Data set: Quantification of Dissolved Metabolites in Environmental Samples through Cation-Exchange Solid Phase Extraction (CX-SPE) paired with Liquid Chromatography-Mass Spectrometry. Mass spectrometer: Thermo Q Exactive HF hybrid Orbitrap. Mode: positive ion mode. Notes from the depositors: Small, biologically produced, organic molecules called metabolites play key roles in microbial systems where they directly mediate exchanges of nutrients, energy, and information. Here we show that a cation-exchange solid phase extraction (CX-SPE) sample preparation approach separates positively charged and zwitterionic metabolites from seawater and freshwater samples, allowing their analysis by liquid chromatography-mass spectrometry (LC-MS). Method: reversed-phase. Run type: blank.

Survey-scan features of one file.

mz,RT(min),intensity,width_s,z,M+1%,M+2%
124.544,3.98,9.5e4,4,-,-,-
165.985,3.99,2.2e5,3,-,-,-
302.953,3.99,1.4e5,2,-,-,-
207.159,3.99,1.3e5,2,-,-,-
173.022,3.99,1.1e5,4,-,-,-
163.133,4.01,1.1e5,46,-,-,-
92.523,4.01,1.1e5,3,-,-,-
137.060,4.01,1.0e5,6,-,-,-
177.010,4.02,1.1e5,4,-,-,-
103.038,4.02,1.0e5,3,-,-,-
143.485,4.02,1.2e5,11,-,-,-
229.477,4.02,1.1e5,5,-,-,-
165.091,4.02,1.1e5,4,-,-,-
157.029,4.02,9.8e4,14,-,-,-
139.988,4.03,1.8e5,17,-,-,-
222.537,4.04,2.2e5,2,-,-,-
183.102,4.04,1.3e5,4,-,-,-
199.001,4.04,1.1e5,12,-,-,-
165.985,4.06,2.2e5,2,-,-,-
124.041,4.06,1.2e5,8,-,-,-
275.938,4.06,1.0e5,15,-,-,-
143.011,4.06,9.8e4,6,-,-,-
110.522,4.07,2.6e5,2,-,-,-
180.990,4.07,1.2e5,7,-,-,-
167.549,4.08,1.8e5,7,-,-,-
172.032,4.08,1.7e5,2,-,-,-
177.011,4.08,1.2e5,4,-,-,-
95.044,4.08,9.6e4,4,-,-,-
110.522,4.09,2.6e5,2,-,-,-
157.898,4.09,2.3e5,2,-,-,-
142.950,4.09,2.3e5,2,-,-,-
165.985,4.09,1.7e5,2,-,-,-
163.003,4.10,2.8e5,2,-,-,-
144.139,4.10,2.7e5,6,-,-,-
334.909,4.10,1.0e5,7,-,-,-
101.060,4.10,9.8e4,7,-,-,-
292.986,4.10,9.6e4,11,-,-,-
188.564,4.10,2.3e5,2,-,-,-
190.482,4.10,9.8e4,6,-,-,-
91.028,4.11,1.5e5,11,-,-,-
